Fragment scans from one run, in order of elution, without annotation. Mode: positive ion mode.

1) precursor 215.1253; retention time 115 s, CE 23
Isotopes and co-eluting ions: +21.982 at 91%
mz: [215.1254, 184.1974, 171.1678, 133.8391, 125.1375, 111.9382, 102.9872]
intensity: [999, 10, 10, 12, 10, 11, 11]

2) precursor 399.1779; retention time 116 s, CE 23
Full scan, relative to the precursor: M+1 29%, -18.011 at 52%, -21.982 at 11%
mz: [399.1776, 232.9755, 202.0893, 199.0733, 162.1524, 136.9205, 99.0641, 61.0939]
intensity: [999, 36, 68, 39, 31, 31, 38, 35]

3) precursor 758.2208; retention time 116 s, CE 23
mz: [503.1072, 429.0879, 415.0358, 359.0279, 355.0692, 299.0617, 281.0507, 239.0954, 221.0850, 149.0452]
intensity: [616, 499, 497, 459, 425, 999, 334, 165, 204, 124]

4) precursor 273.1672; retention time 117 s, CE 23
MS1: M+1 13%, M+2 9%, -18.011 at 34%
mz: [273.1671, 255.1735, 245.7986, 228.9663, 171.1054, 84.9588, 82.8932, 62.9817]
intensity: [999, 6, 6, 8, 6, 6, 6, 8]

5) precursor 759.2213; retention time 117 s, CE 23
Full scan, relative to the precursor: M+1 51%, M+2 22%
mz: [504.1068, 430.0893, 429.0899, 416.0367, 415.0363, 360.0298, 359.0286, 300.0618, 299.0613, 281.0517]
intensity: [762, 658, 424, 362, 371, 401, 389, 793, 999, 520]

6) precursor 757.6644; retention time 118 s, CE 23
mz: [503.1071, 429.0888, 415.0370, 359.0271, 355.0691, 341.0186, 299.0615, 281.0506, 239.0946, 221.0850]
intensity: [702, 670, 410, 318, 436, 247, 999, 355, 128, 143]

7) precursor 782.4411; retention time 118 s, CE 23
mz: [608.5658, 606.5685, 550.6084, 548.6104, 490.6523, 488.6566, 432.6938, 430.6966, 374.7346, 372.7377]
intensity: [240, 326, 324, 743, 743, 456, 999, 735, 253, 306]

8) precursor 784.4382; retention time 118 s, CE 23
mz: [608.5671, 552.6038, 550.6073, 548.6100, 490.6532, 434.6899, 432.6940, 430.6966, 374.7349, 228.9686]
intensity: [476, 352, 768, 478, 599, 706, 999, 508, 379, 223]

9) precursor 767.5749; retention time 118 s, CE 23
mz: [624.3513, 427.3568, 380.8560, 371.9437, 294.9736, 286.6866, 202.9668, 202.0891, 115.0414, 80.9480]
intensity: [509, 440, 459, 440, 428, 541, 462, 999, 475, 822]

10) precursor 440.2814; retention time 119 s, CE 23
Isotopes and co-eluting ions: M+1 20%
mz: [440.2801, 311.1295]
intensity: [130, 999]

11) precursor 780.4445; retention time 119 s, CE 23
mz: [606.5687, 604.5732, 548.6115, 546.6138, 490.6511, 488.6555, 432.6924, 430.6973, 428.7014, 372.7386]
intensity: [370, 269, 805, 631, 553, 903, 400, 999, 311, 336]

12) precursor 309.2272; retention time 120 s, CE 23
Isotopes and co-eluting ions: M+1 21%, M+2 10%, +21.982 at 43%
mz: [295.0522, 263.1214, 250.8022, 214.2476, 202.0892, 174.0582, 107.0493, 82.9450, 80.9478, 55.9017]
intensity: [191, 284, 222, 210, 380, 846, 311, 255, 999, 210]

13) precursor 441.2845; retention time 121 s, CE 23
mz: [441.2856, 312.1325, 311.1296, 295.3657, 284.7902, 266.9347, 238.2148, 208.8628, 71.1038, 54.9981]
intensity: [184, 999, 695, 116, 123, 116, 133, 114, 123, 122]

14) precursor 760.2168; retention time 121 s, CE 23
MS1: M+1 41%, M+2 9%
mz: [505.1053, 431.0873, 417.0360, 361.0273, 357.0673, 301.0597, 300.0624, 299.0616, 281.0516, 228.9612]
intensity: [753, 652, 421, 472, 409, 581, 583, 999, 502, 559]

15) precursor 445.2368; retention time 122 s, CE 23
mz: [445.2365, 424.7611, 359.0280, 327.1417, 138.1051, 86.8971, 86.8933]
intensity: [999, 22, 59, 32, 23, 21, 22]

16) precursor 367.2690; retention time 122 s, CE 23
mz: [335.1061, 309.1055, 308.7629, 232.0633, 228.9619, 217.0645, 208.0966, 160.0427, 90.0551, 80.9479]
intensity: [334, 216, 141, 132, 218, 236, 185, 999, 105, 202]

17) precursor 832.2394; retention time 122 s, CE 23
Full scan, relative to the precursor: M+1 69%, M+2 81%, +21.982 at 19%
mz: [540.5964, 429.0889, 415.0364, 359.0302, 355.0695, 299.0620, 281.0524, 228.9630, 221.0845, 202.0891]
intensity: [100, 118, 88, 94, 999, 288, 139, 101, 158, 144]

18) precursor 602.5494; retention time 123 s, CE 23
mz: [255.5552, 217.7962, 193.4839, 151.5584, 121.1767, 103.0753, 92.5333, 79.5431, 76.3500, 73.6528]
intensity: [869, 999, 740, 773, 746, 962, 769, 800, 866, 829]

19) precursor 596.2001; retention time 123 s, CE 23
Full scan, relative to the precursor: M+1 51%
mz: [596.1996, 592.2832, 333.2754, 164.9168, 72.0426]
intensity: [999, 15, 11, 11, 10]

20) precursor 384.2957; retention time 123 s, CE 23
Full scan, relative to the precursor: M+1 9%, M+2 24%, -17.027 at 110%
mz: [374.8198, 369.7224, 228.9648, 173.0353, 61.9558]
intensity: [329, 334, 999, 350, 300]

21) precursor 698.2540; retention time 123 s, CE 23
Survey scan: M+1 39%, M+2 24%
mz: [624.3404, 520.5929, 458.6870, 456.7106, 369.1216, 349.6557, 297.0410, 263.2481, 221.0842, 214.0949]
intensity: [893, 840, 897, 999, 991, 790, 857, 848, 779, 851]

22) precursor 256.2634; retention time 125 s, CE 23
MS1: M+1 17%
mz: [256.2631]
intensity: [999]

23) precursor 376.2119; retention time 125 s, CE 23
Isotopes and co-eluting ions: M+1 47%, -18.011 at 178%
mz: [330.0549, 228.9701, 80.9477, 60.9193, 51.9959]
intensity: [930, 999, 816, 880, 978]

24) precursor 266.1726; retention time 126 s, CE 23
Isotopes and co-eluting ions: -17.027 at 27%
mz: [266.1716, 228.9708, 215.8960, 209.0302, 107.0494]
intensity: [999, 82, 37, 39, 128]

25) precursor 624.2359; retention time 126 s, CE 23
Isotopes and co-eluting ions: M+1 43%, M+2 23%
mz: [295.1030, 229.8170, 225.9812, 184.9846, 153.1772, 149.0430]
intensity: [999, 958, 986, 909, 964, 871]

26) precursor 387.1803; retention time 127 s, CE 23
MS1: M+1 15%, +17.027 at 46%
mz: [331.1301, 250.1515, 228.9678, 192.8182, 105.0700, 92.0994, 90.1177, 84.0270, 64.0188]
intensity: [801, 303, 295, 289, 999, 270, 270, 364, 285]

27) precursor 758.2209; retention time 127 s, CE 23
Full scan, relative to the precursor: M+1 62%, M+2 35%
mz: [503.1070, 429.0884, 415.0372, 359.0277, 355.0699, 299.0615, 281.0508, 239.0952, 221.0849, 149.0451]
intensity: [660, 655, 469, 369, 468, 999, 398, 140, 154, 180]

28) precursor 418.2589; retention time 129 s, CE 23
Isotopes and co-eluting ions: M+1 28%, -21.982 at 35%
mz: [294.9769, 167.1759, 73.9580, 71.9581]
intensity: [999, 994, 957, 996]

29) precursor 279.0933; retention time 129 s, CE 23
mz: [279.0932, 203.0851, 148.0816, 64.9566, 52.9703]
intensity: [999, 161, 32, 31, 31]

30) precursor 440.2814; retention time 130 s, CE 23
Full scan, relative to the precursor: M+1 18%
mz: [440.2808, 405.1213, 364.9098, 311.1294, 311.1064, 310.1331, 295.9270, 228.9667, 178.1508, 149.0599]
intensity: [98, 35, 31, 999, 48, 48, 31, 63, 33, 37]

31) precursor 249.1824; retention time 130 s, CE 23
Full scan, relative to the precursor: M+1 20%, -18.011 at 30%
mz: [249.1833, 231.1743, 228.9653, 59.9662]
intensity: [999, 32, 36, 26]

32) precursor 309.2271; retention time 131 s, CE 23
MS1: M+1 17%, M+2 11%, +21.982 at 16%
mz: [220.8357, 184.0502, 174.0583, 80.9480, 53.0650]
intensity: [233, 240, 436, 999, 272]

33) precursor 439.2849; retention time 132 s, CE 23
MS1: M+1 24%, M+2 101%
mz: [439.2875, 416.3047, 311.1287, 310.1330, 202.0892, 197.9060, 150.8489, 89.9927, 79.9498, 57.0226]
intensity: [172, 161, 246, 999, 285, 161, 177, 160, 172, 163]

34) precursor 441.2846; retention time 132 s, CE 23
mz: [312.1327, 311.1292, 228.9661, 202.0893, 187.2097, 182.9044, 86.9780]
intensity: [999, 745, 222, 459, 212, 200, 233]

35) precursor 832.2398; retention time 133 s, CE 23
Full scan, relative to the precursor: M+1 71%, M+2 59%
mz: [503.1084, 429.0892, 415.0370, 355.0699, 299.0622, 281.0516, 239.0949, 228.9674, 221.0843, 202.0892]
intensity: [124, 119, 133, 999, 288, 110, 138, 87, 134, 122]

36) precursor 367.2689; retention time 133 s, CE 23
mz: [335.1050, 322.1806, 309.1047, 294.1849, 264.7091, 228.9683, 190.0865, 176.1434, 160.0426, 80.9479]
intensity: [137, 384, 265, 501, 130, 216, 484, 999, 385, 241]

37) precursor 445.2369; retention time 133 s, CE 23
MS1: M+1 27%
mz: [445.2364, 327.1407, 296.0448, 244.8815, 230.1630, 178.8320, 153.0365, 73.8862, 62.0722, 58.0202]
intensity: [999, 33, 33, 32, 29, 30, 35, 32, 29, 32]

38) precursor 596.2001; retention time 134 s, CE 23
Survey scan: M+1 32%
mz: [596.1998, 418.5095, 405.8400, 401.1971, 386.7960, 75.9426, 72.9603, 65.8971]
intensity: [999, 24, 19, 20, 21, 18, 20, 24]

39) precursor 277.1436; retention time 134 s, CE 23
mz: [277.1415, 235.1689, 228.9700, 228.9576, 221.1169, 202.0894, 149.0234, 99.0717]
intensity: [999, 271, 258, 134, 177, 211, 152, 118]

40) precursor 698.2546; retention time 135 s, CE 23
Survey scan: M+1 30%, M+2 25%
mz: [573.6774, 295.1032, 221.0842, 202.0893, 92.9983, 82.0769, 80.9478]
intensity: [493, 999, 581, 983, 524, 559, 695]

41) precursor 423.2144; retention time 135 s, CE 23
mz: [423.2135, 235.8660, 228.9708, 202.0893, 69.9288]
intensity: [999, 61, 101, 104, 58]

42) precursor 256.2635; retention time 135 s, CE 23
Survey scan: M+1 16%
mz: [256.2633]
intensity: [999]

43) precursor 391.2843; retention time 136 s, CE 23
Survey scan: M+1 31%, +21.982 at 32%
mz: [329.1718, 228.9650, 211.0742, 207.0551, 182.9357, 80.1062]
intensity: [790, 999, 859, 802, 692, 809]

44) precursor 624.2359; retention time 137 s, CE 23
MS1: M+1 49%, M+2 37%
mz: [617.2954, 350.2853, 331.8513, 323.1460, 274.2505, 228.9629, 221.9136, 80.9480, 74.0648]
intensity: [582, 506, 539, 510, 519, 999, 566, 848, 563]

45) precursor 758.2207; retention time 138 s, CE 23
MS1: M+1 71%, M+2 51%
mz: [503.1071, 429.0885, 415.0363, 359.0293, 355.0699, 341.0192, 299.0616, 281.0506, 239.0955, 221.0845]
intensity: [605, 594, 363, 362, 352, 155, 999, 309, 169, 108]

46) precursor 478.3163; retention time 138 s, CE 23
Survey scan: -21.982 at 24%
mz: [291.3565, 277.1395, 202.0894, 137.9415, 103.0446, 66.0653]
intensity: [548, 546, 999, 501, 532, 508]

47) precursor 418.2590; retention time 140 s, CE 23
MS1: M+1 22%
mz: [349.7696, 256.9503, 228.9719, 224.1455, 202.0778, 189.1482, 149.8468, 108.9428]
intensity: [168, 148, 191, 159, 999, 168, 155, 183]

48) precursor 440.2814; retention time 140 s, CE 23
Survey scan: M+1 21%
mz: [440.2803, 364.6554, 311.1298, 285.1608, 204.9754, 203.0838, 202.0776, 185.0134, 133.8788, 94.9443]
intensity: [117, 39, 999, 34, 41, 39, 258, 35, 42, 31]

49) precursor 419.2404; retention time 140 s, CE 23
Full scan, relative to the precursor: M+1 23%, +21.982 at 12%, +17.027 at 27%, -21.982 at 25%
mz: [419.2405, 363.1723, 310.7801, 203.0826, 202.0779, 109.9893]
intensity: [999, 15, 8, 10, 53, 11]

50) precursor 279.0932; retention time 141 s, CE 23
mz: [279.0936, 203.0818, 202.0779, 173.9290, 157.0153, 60.0085]
intensity: [999, 43, 206, 31, 32, 31]

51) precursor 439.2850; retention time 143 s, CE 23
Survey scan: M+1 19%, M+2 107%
mz: [439.2874, 376.8121, 349.9397, 310.1324, 145.8561]
intensity: [206, 214, 184, 999, 195]

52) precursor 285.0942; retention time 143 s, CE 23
mz: [285.0940, 268.0910, 267.1235, 108.0045, 94.0376, 91.0263, 90.9741]
intensity: [999, 72, 224, 41, 37, 44, 45]

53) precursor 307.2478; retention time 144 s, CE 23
mz: [295.9529, 265.1442, 228.9652, 207.1359, 163.1634, 120.8910, 105.0706, 80.9479, 73.9740]
intensity: [424, 419, 621, 360, 386, 373, 344, 999, 380]

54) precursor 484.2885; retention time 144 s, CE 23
mz: [370.9252, 355.1377, 337.1272, 334.1011, 315.9996, 228.9716, 161.0768, 150.9421, 59.0492]
intensity: [355, 851, 999, 332, 336, 764, 310, 351, 503]

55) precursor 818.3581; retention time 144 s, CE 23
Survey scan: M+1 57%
mz: [354.9443, 352.3338, 266.8903, 171.1261, 162.0324, 113.0596]
intensity: [92, 94, 112, 84, 96, 999]

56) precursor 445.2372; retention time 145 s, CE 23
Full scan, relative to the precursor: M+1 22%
mz: [445.2360, 390.2313, 359.0274, 228.9708, 228.9577, 159.1974, 147.9825]
intensity: [999, 47, 86, 104, 55, 47, 45]

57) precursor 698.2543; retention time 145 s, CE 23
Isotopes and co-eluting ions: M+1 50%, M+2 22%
mz: [562.5347, 553.4516, 360.2032, 221.0843, 80.9479]
intensity: [955, 697, 823, 695, 999]

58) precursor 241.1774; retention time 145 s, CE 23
mz: [241.1777, 228.9657, 227.0234, 202.0892, 80.9224, 68.0638]
intensity: [999, 85, 44, 69, 46, 48]

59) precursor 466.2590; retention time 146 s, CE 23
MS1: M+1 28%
mz: [408.8503, 375.8902, 209.1005, 171.1935, 90.0500, 76.9122, 55.9455]
intensity: [956, 999, 872, 865, 834, 969, 987]

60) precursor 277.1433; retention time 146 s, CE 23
mz: [277.1418, 235.1694, 228.9604, 221.1166, 202.0894, 142.0100, 104.8907]
intensity: [999, 566, 323, 298, 457, 297, 267]

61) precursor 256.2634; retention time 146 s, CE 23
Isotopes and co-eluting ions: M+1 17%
mz: [256.2633]
intensity: [999]

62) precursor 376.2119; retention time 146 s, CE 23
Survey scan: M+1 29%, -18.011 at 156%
mz: [376.2172, 297.9494, 228.9684, 202.0893, 103.9866]
intensity: [574, 529, 538, 999, 500]

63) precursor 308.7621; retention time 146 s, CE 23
mz: [269.0656, 248.8080, 212.0019, 84.8878, 80.9480, 73.8978, 68.0648, 61.9220, 56.0645]
intensity: [363, 413, 331, 406, 999, 334, 359, 410, 424]

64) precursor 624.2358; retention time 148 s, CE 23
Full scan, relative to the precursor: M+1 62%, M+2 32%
mz: [424.5018, 273.1280, 228.9652, 202.0893, 157.1817, 138.8288, 129.1538, 120.1437, 114.0917, 83.0608]
intensity: [515, 478, 885, 999, 487, 436, 513, 448, 429, 435]

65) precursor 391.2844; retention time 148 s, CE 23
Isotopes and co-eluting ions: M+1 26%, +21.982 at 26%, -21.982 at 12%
mz: [281.2215, 234.9933, 106.0967, 56.0728]
intensity: [967, 949, 999, 908]

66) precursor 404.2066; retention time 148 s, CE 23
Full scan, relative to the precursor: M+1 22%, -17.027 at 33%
mz: [202.0892, 194.9133, 134.1391, 97.0519, 92.0857, 63.0289]
intensity: [999, 521, 564, 489, 561, 552]

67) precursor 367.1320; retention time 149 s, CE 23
mz: [322.1798, 294.1852, 190.0862, 176.1434, 160.0428]
intensity: [357, 427, 451, 999, 57]

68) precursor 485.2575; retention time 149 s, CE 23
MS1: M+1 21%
mz: [457.6521, 199.2095, 167.0766, 133.8728, 80.9481]
intensity: [760, 662, 726, 780, 999]

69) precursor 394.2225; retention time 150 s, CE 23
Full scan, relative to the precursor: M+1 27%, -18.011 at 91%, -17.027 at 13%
mz: [377.2584, 228.9723, 228.9592, 225.1132, 122.1627]
intensity: [523, 673, 999, 542, 536]

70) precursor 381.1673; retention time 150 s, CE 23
mz: [381.1698, 318.7917, 312.1180, 209.9746, 175.0538, 123.1178]
intensity: [999, 209, 120, 104, 110, 102]

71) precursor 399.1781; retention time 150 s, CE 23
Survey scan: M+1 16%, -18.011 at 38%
mz: [399.1779, 242.7297, 228.9650, 164.1976, 61.9906]
intensity: [999, 28, 58, 32, 25]

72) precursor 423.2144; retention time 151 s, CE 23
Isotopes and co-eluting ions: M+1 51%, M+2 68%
mz: [423.2129, 393.3501, 202.0891, 174.8437, 107.9165, 80.9479, 74.0597, 64.9924, 61.9142]
intensity: [999, 75, 169, 78, 93, 117, 86, 76, 73]

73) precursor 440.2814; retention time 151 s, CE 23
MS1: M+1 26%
mz: [440.2784, 311.1298, 261.1948, 228.9603, 203.9985, 145.8620, 63.0915]
intensity: [106, 999, 90, 99, 77, 97, 72]

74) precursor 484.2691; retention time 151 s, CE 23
mz: [484.2745, 337.1267, 233.0033, 120.1625, 111.0274, 106.8520, 59.0493]
intensity: [950, 999, 303, 346, 502, 399, 550]

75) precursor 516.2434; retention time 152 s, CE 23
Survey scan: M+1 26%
mz: [516.2427, 450.8186, 289.7418, 253.1204, 233.9547, 84.0427]
intensity: [999, 20, 21, 24, 19, 19]

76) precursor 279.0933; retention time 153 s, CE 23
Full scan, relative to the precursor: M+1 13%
mz: [279.0932, 228.9638, 202.0893, 182.2299, 80.9479]
intensity: [999, 52, 76, 43, 52]

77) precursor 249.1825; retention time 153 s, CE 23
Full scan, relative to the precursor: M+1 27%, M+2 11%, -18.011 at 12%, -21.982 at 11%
mz: [249.1831, 228.9633, 221.2772, 197.9524, 152.8398, 114.9949, 106.8961, 80.9479, 50.0043]
intensity: [999, 42, 33, 34, 30, 37, 31, 34, 37]

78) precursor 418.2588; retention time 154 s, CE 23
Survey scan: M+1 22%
mz: [224.1509, 202.0659, 118.8662, 91.9334]
intensity: [452, 999, 410, 412]

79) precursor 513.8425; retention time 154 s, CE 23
mz: [497.3647, 439.8897, 438.4906, 228.9696, 215.1879, 114.0710]
intensity: [368, 338, 366, 999, 358, 343]

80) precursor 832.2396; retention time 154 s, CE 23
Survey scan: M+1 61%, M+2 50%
mz: [429.0894, 415.0353, 359.0278, 355.0697, 299.0623, 281.0521, 239.0951, 228.9660, 221.0847]
intensity: [167, 123, 100, 999, 230, 155, 89, 139, 192]

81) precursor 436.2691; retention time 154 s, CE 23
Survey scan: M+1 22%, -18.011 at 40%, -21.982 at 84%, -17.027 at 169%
mz: [177.5143, 133.5525, 104.7669, 103.5413, 96.8285, 81.8568, 68.6760, 62.4495, 53.4851, 51.9299]
intensity: [837, 990, 779, 859, 874, 854, 903, 999, 824, 850]

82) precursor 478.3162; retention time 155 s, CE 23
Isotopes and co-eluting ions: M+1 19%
mz: [312.9382, 228.9687, 204.3768, 154.3437, 94.9268, 82.6280, 73.3536, 71.6059, 63.1512]
intensity: [473, 999, 488, 452, 482, 452, 487, 514, 430]

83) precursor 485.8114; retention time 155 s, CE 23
mz: [228.9661, 203.0813, 202.0772, 182.8332, 87.0376]
intensity: [274, 191, 999, 175, 196]

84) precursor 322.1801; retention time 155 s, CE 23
mz: [322.1807, 287.0912, 228.9645, 107.9975, 81.8819]
intensity: [999, 59, 88, 54, 56]

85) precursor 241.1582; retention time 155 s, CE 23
mz: [241.1593, 202.0782, 201.1517, 176.0814, 139.0127, 80.0376, 76.0553]
intensity: [754, 999, 147, 189, 172, 221, 158]

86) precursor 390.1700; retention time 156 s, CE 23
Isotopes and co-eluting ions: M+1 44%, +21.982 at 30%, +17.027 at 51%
mz: [353.9347, 287.1399, 228.9650, 210.1287, 202.0780, 176.0580, 92.1102, 77.0784]
intensity: [175, 180, 426, 209, 999, 170, 186, 163]

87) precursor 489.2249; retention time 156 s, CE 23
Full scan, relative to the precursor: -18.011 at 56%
mz: [489.2201, 365.0730, 203.0810, 202.0777]
intensity: [999, 84, 100, 533]

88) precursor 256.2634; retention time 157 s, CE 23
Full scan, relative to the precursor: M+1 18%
mz: [256.2633, 202.0776]
intensity: [999, 11]

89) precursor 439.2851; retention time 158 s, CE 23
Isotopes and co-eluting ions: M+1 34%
mz: [384.1377, 310.1343, 228.9713, 118.0396, 99.8825, 76.9222]
intensity: [514, 999, 679, 454, 454, 427]

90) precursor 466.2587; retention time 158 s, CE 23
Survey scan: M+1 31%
mz: [407.3156, 401.7385, 401.7039, 297.3077, 202.0892, 173.8765, 146.1023, 89.9002, 63.9774, 61.9811]
intensity: [449, 512, 425, 471, 999, 502, 599, 487, 522, 482]

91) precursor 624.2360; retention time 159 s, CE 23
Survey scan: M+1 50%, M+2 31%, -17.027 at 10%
mz: [572.8281, 428.7286, 330.2811, 228.9695, 209.9711, 155.0082, 90.8786, 70.0687]
intensity: [734, 674, 670, 999, 588, 723, 692, 652]

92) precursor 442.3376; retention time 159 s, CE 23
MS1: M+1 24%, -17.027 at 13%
mz: [377.7730, 313.8102, 228.9653, 215.0835, 202.0893]
intensity: [554, 556, 973, 580, 999]

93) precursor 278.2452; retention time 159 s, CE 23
mz: [278.2456, 236.1714, 228.9675, 203.0712, 107.9679, 90.9192, 74.9270, 62.8897, 61.8979, 51.0394]
intensity: [999, 651, 504, 463, 426, 451, 441, 492, 455, 461]

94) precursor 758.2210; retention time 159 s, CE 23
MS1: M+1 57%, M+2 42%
mz: [503.1075, 429.0880, 415.0365, 359.0282, 355.0690, 299.0615, 281.0505, 239.0949, 221.0846, 80.9480]
intensity: [501, 646, 423, 293, 406, 999, 383, 174, 143, 121]

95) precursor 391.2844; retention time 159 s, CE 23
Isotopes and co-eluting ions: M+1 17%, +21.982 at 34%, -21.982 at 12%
mz: [308.6676, 298.3548, 277.9777, 249.8499, 202.0894, 170.9113, 80.9479]
intensity: [559, 574, 535, 602, 999, 445, 669]

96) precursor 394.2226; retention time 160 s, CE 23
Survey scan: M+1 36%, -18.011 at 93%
mz: [384.8672, 329.1097, 309.2358, 225.1121, 221.7483, 176.0959, 129.0169]
intensity: [542, 520, 522, 999, 576, 699, 591]

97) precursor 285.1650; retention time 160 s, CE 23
mz: [285.1650, 232.8117, 117.9543, 100.9441, 76.8836, 55.0729]
intensity: [999, 229, 234, 237, 247, 196]

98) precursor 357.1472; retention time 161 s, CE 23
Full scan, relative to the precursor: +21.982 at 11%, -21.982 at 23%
mz: [357.1472, 345.1507, 320.7426, 271.8260, 239.1994, 202.0893, 152.1907, 112.0119, 73.0468]
intensity: [999, 88, 98, 90, 88, 193, 93, 86, 114]

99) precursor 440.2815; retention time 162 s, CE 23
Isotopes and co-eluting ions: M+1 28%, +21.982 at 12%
mz: [368.8611, 311.1299, 229.9654, 228.9641, 169.9137, 120.0760, 84.9893]
intensity: [173, 999, 156, 230, 192, 180, 192]

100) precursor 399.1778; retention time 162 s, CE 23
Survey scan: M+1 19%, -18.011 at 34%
mz: [399.1778, 392.3920, 333.6706, 301.7691, 228.9686, 172.9237, 160.9603, 137.1046, 56.9730]
intensity: [999, 28, 29, 28, 46, 24, 26, 31, 24]

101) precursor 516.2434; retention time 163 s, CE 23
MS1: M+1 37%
mz: [516.2429, 514.5811, 473.4458, 360.8657, 240.9177, 76.0058]
intensity: [999, 18, 16, 17, 17, 15]

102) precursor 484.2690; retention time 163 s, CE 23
mz: [484.2729, 228.9690, 118.0125, 77.0757, 59.0013, 54.9389]
intensity: [999, 831, 605, 628, 562, 727]

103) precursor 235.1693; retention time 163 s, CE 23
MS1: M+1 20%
mz: [235.1691, 179.1070]
intensity: [999, 13]

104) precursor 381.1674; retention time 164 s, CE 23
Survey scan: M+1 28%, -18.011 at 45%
mz: [381.1693, 317.3853, 264.2756, 260.7424, 225.1781, 207.0586, 171.8700, 103.0490, 54.0219]
intensity: [999, 62, 81, 68, 68, 69, 87, 79, 69]

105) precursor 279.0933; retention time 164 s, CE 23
mz: [279.0934, 202.0893, 100.9553, 80.9480]
intensity: [999, 70, 33, 43]

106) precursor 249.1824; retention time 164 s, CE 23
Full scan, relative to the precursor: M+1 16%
mz: [249.1838, 228.9689, 224.2066, 200.8759, 96.1349, 92.0553, 89.0316, 77.8747]
intensity: [999, 47, 29, 25, 23, 25, 23, 26]

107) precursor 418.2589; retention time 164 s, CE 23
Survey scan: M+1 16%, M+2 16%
mz: [248.7810, 236.1705, 228.9594, 202.0893, 61.0583]
intensity: [464, 522, 999, 962, 437]

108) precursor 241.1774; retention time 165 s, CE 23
mz: [241.1779, 238.1575, 173.0620, 114.0563, 72.9221]
intensity: [999, 89, 96, 92, 77]

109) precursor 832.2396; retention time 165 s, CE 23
mz: [558.2780, 503.1061, 429.0885, 415.0371, 359.0280, 355.0695, 299.0613, 281.0509, 239.0947, 221.0844]
intensity: [64, 96, 123, 172, 97, 999, 292, 110, 126, 106]

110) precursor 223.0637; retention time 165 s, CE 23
mz: [223.0634, 193.8456, 78.8710, 63.0911]
intensity: [999, 83, 85, 87]

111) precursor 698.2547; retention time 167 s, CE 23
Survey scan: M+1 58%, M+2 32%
mz: [682.4372, 660.3001, 313.3337, 295.1024, 239.8180, 228.9660, 221.0846, 117.9995, 80.9478]
intensity: [563, 608, 625, 999, 606, 962, 774, 500, 696]

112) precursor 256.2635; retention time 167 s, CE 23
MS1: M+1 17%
mz: [256.2632]
intensity: [999]

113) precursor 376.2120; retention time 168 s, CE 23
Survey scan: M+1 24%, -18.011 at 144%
mz: [362.0127, 340.2015, 228.9657, 204.0475, 103.1406]
intensity: [433, 450, 999, 410, 424]

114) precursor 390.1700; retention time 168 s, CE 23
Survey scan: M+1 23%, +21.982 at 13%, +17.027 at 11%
mz: [268.0977, 228.9680, 203.0855, 129.9089, 116.9288, 105.0335, 90.9556]
intensity: [310, 315, 999, 198, 211, 286, 189]

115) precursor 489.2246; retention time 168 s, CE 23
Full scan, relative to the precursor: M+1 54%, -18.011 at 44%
mz: [489.2240, 272.1070, 247.7867, 119.9111, 96.0528, 62.8869]
intensity: [999, 77, 77, 91, 83, 78]

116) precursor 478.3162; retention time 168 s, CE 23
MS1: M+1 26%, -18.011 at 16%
mz: [433.4199, 345.7102, 319.0099, 301.1841, 228.9639, 188.8993, 116.9062, 53.9981]
intensity: [454, 438, 504, 469, 999, 447, 529, 460]

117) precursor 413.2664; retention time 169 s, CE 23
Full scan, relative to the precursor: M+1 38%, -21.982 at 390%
mz: [413.2670, 410.0402, 361.6816, 350.9929, 244.2672, 233.2881, 202.0892, 138.9057, 95.9478, 74.1026]
intensity: [999, 136, 166, 170, 178, 129, 252, 127, 138, 138]

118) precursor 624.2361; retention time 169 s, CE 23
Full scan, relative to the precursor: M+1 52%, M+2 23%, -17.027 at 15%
mz: [344.6838, 256.7100, 239.0015, 191.1031, 80.9481]
intensity: [988, 811, 999, 876, 958]

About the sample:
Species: Homo sapiens
Acquired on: Thermo Orbitrap Exploris 240
Preparation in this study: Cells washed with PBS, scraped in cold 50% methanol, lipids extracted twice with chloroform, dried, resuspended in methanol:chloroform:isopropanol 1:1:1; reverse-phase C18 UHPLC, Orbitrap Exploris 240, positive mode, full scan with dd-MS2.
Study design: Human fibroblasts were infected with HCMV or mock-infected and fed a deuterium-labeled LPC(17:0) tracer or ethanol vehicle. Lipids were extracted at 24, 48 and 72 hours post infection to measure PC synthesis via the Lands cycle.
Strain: HFF-hTERT fibroblasts
Treatment: mock infection
Time: 24 hours post infection
Material: cultured fibroblast cells
Study: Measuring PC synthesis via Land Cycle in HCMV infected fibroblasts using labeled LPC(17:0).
